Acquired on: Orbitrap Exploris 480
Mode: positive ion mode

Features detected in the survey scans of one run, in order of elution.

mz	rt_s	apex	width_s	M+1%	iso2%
1092.135	154	2.5e4	9	-	-
1085.950	154	2.3e4	8	-	-
1075.231	154	2.2e4	4	-	-
1050.017	154	2.1e4	3	-	-
1061.629	154	1.4e5	9	-	-
1052.369	154	1.4e5	9	-	-
1058.389	154	1.3e5	9	-	-
1077.724	154	1.3e5	9	-	-
1090.485	154	1.0e5	8	-	-
1084.778	154	6.4e4	9	-	-
1094.688	154	6.4e4	9	-	-
1055.442	154	6.1e4	9	-	-
1096.574	154	6.0e4	9	-	-
1068.988	154	5.7e4	9	-	-
1071.696	154	5.3e4	9	-	-
1080.921	154	5.0e4	9	-	-
1073.348	154	4.1e4	6	-	-
1064.318	154	3.7e4	9	-	-
1082.401	154	3.5e4	9	-	-
1076.499	154	3.4e4	9	-	-
1052.031	154	3.2e4	4	-	-
1087.899	154	3.1e4	9	-	-
1075.371	154	3.0e4	9	-	-
1088.202	154	2.3e4	9	-	-
1090.060	154	2.1e4	9	-	-
1091.339	154	1.6e4	6	175	-
1072.714	155	9.3e4	9	-	-
1066.440	155	8.4e4	9	-	-
1076.370	155	6.9e4	9	-	-
1054.599	155	6.0e4	9	-	-
1054.692	155	5.3e4	6	-	-
1052.891	155	5.2e4	9	-	-
1096.485	155	5.1e4	9	-	-
1052.672	155	3.2e4	9	-	-
1060.301	155	2.5e4	4	-	-
1070.259	155	2.2e4	9	-	-
1072.185	155	1.7e4	6	-	-
1077.572	156	1.4e5	9	-	-
1056.296	156	1.1e5	9	72	52
1051.162	156	9.0e4	9	98	-
1086.751	156	6.8e4	9	-	-
1072.776	156	6.7e4	9	-	-
1067.921	156	6.0e4	9	59	43
1051.375	156	5.8e4	9	-	-
1088.317	156	5.4e4	9	55	-
1094.945	156	5.3e4	9	-	-
1092.000	156	5.0e4	9	-	-
1057.913	156	4.7e4	9	-	-
1051.737	156	4.4e4	9	-	-
1066.980	156	4.3e4	8	-	-
1064.702	156	4.3e4	9	-	-
1096.957	156	3.6e4	9	-	-
1072.940	156	3.4e4	3	-	-
1062.880	156	3.3e4	9	-	-
1067.747	156	3.1e4	9	-	-
1062.250	156	3.0e4	8	-	-
1096.417	156	2.7e4	9	57	-
1083.224	156	2.5e4	3	-	-
1090.176	156	2.5e4	4	121	-
1077.152	156	2.3e4	9	-	-
1099.738	156	2.2e4	6	-	-
1053.274	156	1.8e4	9	-	-
1068.076	156	1.7e4	6	-	-
1068.690	156	1.1e5	9	52	-
1097.793	156	4.8e4	9	-	-
1064.893	156	3.8e4	9	-	-
1096.040	156	3.8e4	9	-	-
1082.935	156	3.5e4	9	-	-
1086.960	156	3.2e4	6	100	-
1091.268	156	2.9e4	7	-	-
1079.391	156	2.8e4	5	-	-
1085.143	156	2.7e4	9	-	-
1082.169	156	2.6e4	9	-	-
1067.345	156	2.4e4	9	-	-
1082.461	156	2.3e4	9	-	-
1050.796	156	2.2e4	7	-	-
1052.961	157	7.0e4	9	-	-
1053.503	157	5.6e4	9	-	-
1064.805	157	4.8e4	9	-	-
1086.807	157	4.5e4	9	-	-
1053.443	157	4.1e4	9	-	-
1067.508	157	4.0e4	8	121	-
1065.185	157	4.0e4	8	69	47
1069.250	157	3.5e4	9	-	-
1058.233	157	2.1e4	6	-	-
1050.681	157	2.0e4	8	-	-
1084.549	158	7.4e4	9	-	-
1092.478	158	7.3e4	9	-	-
1059.003	158	6.6e4	8	-	-
1067.574	158	6.5e4	9	43	-
1075.896	158	6.0e4	9	68	-
1095.489	158	5.4e4	9	-	-
1090.998	158	5.4e4	9	102	-
1054.973	158	5.2e4	8	-	-
1078.904	158	5.1e4	9	-	-
1074.954	158	5.0e4	9	-	-
1066.911	158	4.8e4	9	-	-
1054.904	158	4.2e4	9	-	-
1094.768	158	3.3e4	9	-	-
1075.297	158	3.1e4	9	-	-
1073.880	158	2.6e4	7	-	-
1084.300	158	2.5e4	9	-	-
1055.235	158	2.3e4	9	-	-
1072.118	158	1.7e4	4	-	-
1075.174	158	1.6e4	6	-	-
1052.162	159	8.6e4	9	-	-
1062.133	159	8.1e4	9	26	-
1079.588	159	6.1e4	9	-	-
1093.936	159	5.6e4	9	-	-
1060.942	159	4.3e4	9	-	-
1067.445	159	4.2e4	9	-	-
1088.814	159	4.1e4	9	-	-
1061.020	159	4.1e4	9	-	-
1095.190	159	4.0e4	9	201	-
1077.664	159	3.8e4	9	-	-
1082.730	159	3.5e4	9	-	-
1082.803	159	3.4e4	6	-	-
1053.088	159	3.4e4	9	-	-
1059.929	159	3.2e4	9	-	-
1088.904	159	3.1e4	9	-	-
1081.683	159	2.8e4	9	154	-
1085.290	159	1.7e4	9	-	-
1083.097	159	1.6e4	5	-	-
1097.724	159	1.4e5	9	-	-
1074.516	159	1.3e5	9	56	-
1054.758	159	8.9e4	9	-	-
1078.973	159	8.5e4	9	-	-
1068.347	159	6.9e4	9	80	-
1068.445	159	6.4e4	9	-	-
1062.544	159	6.2e4	9	54	-
1076.155	159	6.0e4	9	-	-
1062.461	159	6.0e4	9	135	-
1059.396	159	5.2e4	9	-	-
1068.761	159	5.2e4	6	-	-
1070.122	159	5.0e4	9	-	-
1072.008	159	5.0e4	9	85	-
1078.666	159	4.3e4	9	-	-
1069.463	159	4.3e4	6	-	-
1077.370	159	3.6e4	5	-	-
1064.253	159	3.1e4	9	-	-
1082.300	159	3.0e4	9	203	-
1098.631	159	3.0e4	9	115	-
1054.029	159	3.0e4	3	-	-
1076.232	159	2.9e4	8	104	-
1079.731	159	2.0e4	6	-	-
1071.769	160	1.3e5	9	-	-
1069.577	160	1.2e5	9	-	-
1070.515	160	9.8e4	9	66	-
1084.453	160	8.0e4	9	-	-
1080.605	160	5.5e4	9	-	-
1051.555	160	5.2e4	9	164	-
1075.034	160	5.0e4	9	68	-
1092.994	160	4.9e4	9	-	-
1092.926	160	4.5e4	9	-	-
1099.778	160	4.2e4	9	-	-
1090.325	160	3.8e4	9	79	-
1059.289	160	3.4e4	9	-	-
1085.213	160	3.2e4	9	-	-
1078.814	160	3.1e4	6	-	-
1092.342	160	3.1e4	9	118	-
1094.346	160	2.9e4	9	74	104
1087.034	160	2.7e4	9	-	-
1097.964	160	2.4e4	9	-	-
1083.406	160	2.4e4	8	-	-
1092.554	160	1.8e4	3	-	-
1050.247	160	1.5e4	9	-	-
1081.619	161	1.3e5	9	45	-
1053.595	161	1.3e5	9	-	-
1074.725	161	1.1e5	9	-	-
1094.485	161	9.1e4	9	-	-
1050.945	161	8.3e4	9	-	-
1065.906	161	8.0e4	9	-	-
1080.990	161	5.7e4	9	-	-
1083.009	161	5.3e4	9	-	-
1060.156	161	4.5e4	9	-	-
1089.983	161	4.5e4	9	-	-
1083.776	161	4.1e4	6	-	-
1095.952	161	4.0e4	8	-	-
1090.915	161	4.0e4	9	-	-
1057.988	161	3.8e4	9	-	-
1093.482	161	3.8e4	9	-	-
1051.014	161	3.5e4	9	-	-
1086.313	161	3.5e4	6	-	-
1061.260	161	2.9e4	7	-	-
1055.914	161	2.7e4	9	-	-
1072.948	161	2.2e4	4	-	-
1055.297	161	1.2e5	9	-	-
1087.619	161	1.2e5	9	-	-
1053.773	161	1.1e5	9	-	-
1061.540	161	9.7e4	9	-	-
1066.543	161	9.0e4	9	-	-
1077.904	161	8.3e4	9	-	-
1064.969	161	5.5e4	9	-	-
1076.456	161	5.0e4	3	58	-
1063.205	161	4.6e4	6	55	-
1058.925	161	4.0e4	8	-	-
1088.981	161	3.9e4	9	-	-
1083.469	161	3.6e4	9	-	-
1097.486	161	3.5e4	6	-	-
1085.015	161	3.4e4	6	-	-
